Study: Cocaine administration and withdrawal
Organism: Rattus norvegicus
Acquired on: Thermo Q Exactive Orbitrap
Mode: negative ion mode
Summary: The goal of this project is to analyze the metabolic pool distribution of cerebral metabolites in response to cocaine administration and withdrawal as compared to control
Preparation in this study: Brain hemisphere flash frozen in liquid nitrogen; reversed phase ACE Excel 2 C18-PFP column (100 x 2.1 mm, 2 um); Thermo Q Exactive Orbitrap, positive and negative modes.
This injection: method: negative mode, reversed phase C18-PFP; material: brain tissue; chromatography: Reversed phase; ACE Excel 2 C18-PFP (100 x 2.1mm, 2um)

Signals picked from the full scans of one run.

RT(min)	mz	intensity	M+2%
3.24	867.3	5.7e3	-
3.26	458.2	7.2e3	-
3.26	742.0	7.1e3	-
3.26	320.0	5.6e3	-
3.27	941.6	1.1e4	-
3.27	675.1	1.0e4	25
3.27	359.1	9.8e3	-
3.27	812.8	7.1e3	-
3.28	943.6	1.1e4	-
3.29	801.1	3.2e4	-
3.29	390.1	1.1e4	-
3.29	931.8	7.6e3	-
3.29	964.6	6.6e3	-
3.29	263.1	5.7e3	-
3.30	197.0	7.4e3	-
3.30	322.2	7.3e3	-
3.30	590.4	6.7e3	-
3.31	333.1	6.7e3	-
3.32	787.4	1.4e4	-
3.32	476.2	1.1e4	21
3.32	243.1	6.8e3	-
3.32	784.6	6.2e3	-
3.32	240.1	6.1e3	-
3.32	951.4	5.8e3	-
3.33	780.5	9.3e3	-
3.33	987.1	8.8e3	-
3.34	862.0	1.1e4	-
3.34	986.5	8.6e3	-
3.35	304.1	2.0e4	9
3.35	405.3	1.1e4	-
3.35	372.2	7.8e3	-
3.35	946.8	6.9e3	-
3.36	350.1	2.9e4	8
3.36	868.2	9.8e3	20
3.37	552.9	1.1e4	-
3.37	900.2	7.7e3	-
3.37	359.3	6.7e3	-
3.37	867.6	5.9e3	-
3.37	314.2	5.8e3	-
3.38	190.1	2.4e4	-
3.38	292.2	1.3e4	27
3.38	899.7	9.2e3	-
3.38	481.2	5.9e3	24
3.38	431.3	2.1e4	13
3.38	460.3	1.2e4	-
3.38	796.7	1.1e4	-
3.38	213.0	9.1e3	-
3.38	461.3	6.2e3	-
3.38	797.4	5.9e3	-
3.39	738.7	6.9e3	-
3.40	946.2	2.9e4	-
3.40	322.3	9.4e3	-
3.40	957.9	8.4e3	-
3.40	605.0	7.7e3	-
3.40	977.5	6.0e3	-
3.41	932.2	1.5e4	-
3.41	967.7	1.4e4	-
3.41	957.3	1.2e4	-
3.41	488.2	1.1e4	-
3.41	988.8	7.1e3	-
3.41	999.6	6.6e3	-
3.42	931.8	1.6e4	-
3.42	787.9	9.2e3	-
3.42	956.9	5.8e3	-
3.43	281.2	1.0e4	-
3.43	947.1	8.6e3	-
3.43	201.1	7.0e3	-
3.43	451.4	6.4e3	-
3.43	819.3	8.8e3	-
3.44	752.4	1.8e4	-
3.44	818.5	1.0e4	-
3.44	324.3	9.9e3	-
3.44	899.2	5.8e3	-
3.45	774.2	1.6e4	-
3.45	939.0	1.2e4	-
3.45	995.9	1.2e4	-
3.45	925.3	1.0e4	-
3.45	619.2	7.1e3	-
3.45	898.5	6.4e3	-
3.46	596.6	4.3e4	-
3.46	936.7	4.1e4	-
3.46	978.7	1.3e4	-
3.46	866.7	1.2e4	-
3.46	754.1	1.2e4	-
3.46	381.3	7.9e3	-
3.46	990.5	7.9e3	-
3.46	948.4	7.6e3	-
3.46	947.7	6.7e3	-
3.47	861.4	4.2e4	-
3.47	951.8	2.4e4	-
3.47	926.1	1.4e4	22
3.47	825.5	1.3e4	-
3.47	872.6	1.2e4	-
3.47	597.2	9.6e3	-
3.47	906.6	8.4e3	-
3.47	905.7	6.9e3	-
3.48	894.1	3.7e4	-
3.48	659.7	2.3e4	-
3.48	861.7	2.0e4	-
3.48	852.1	1.2e4	-
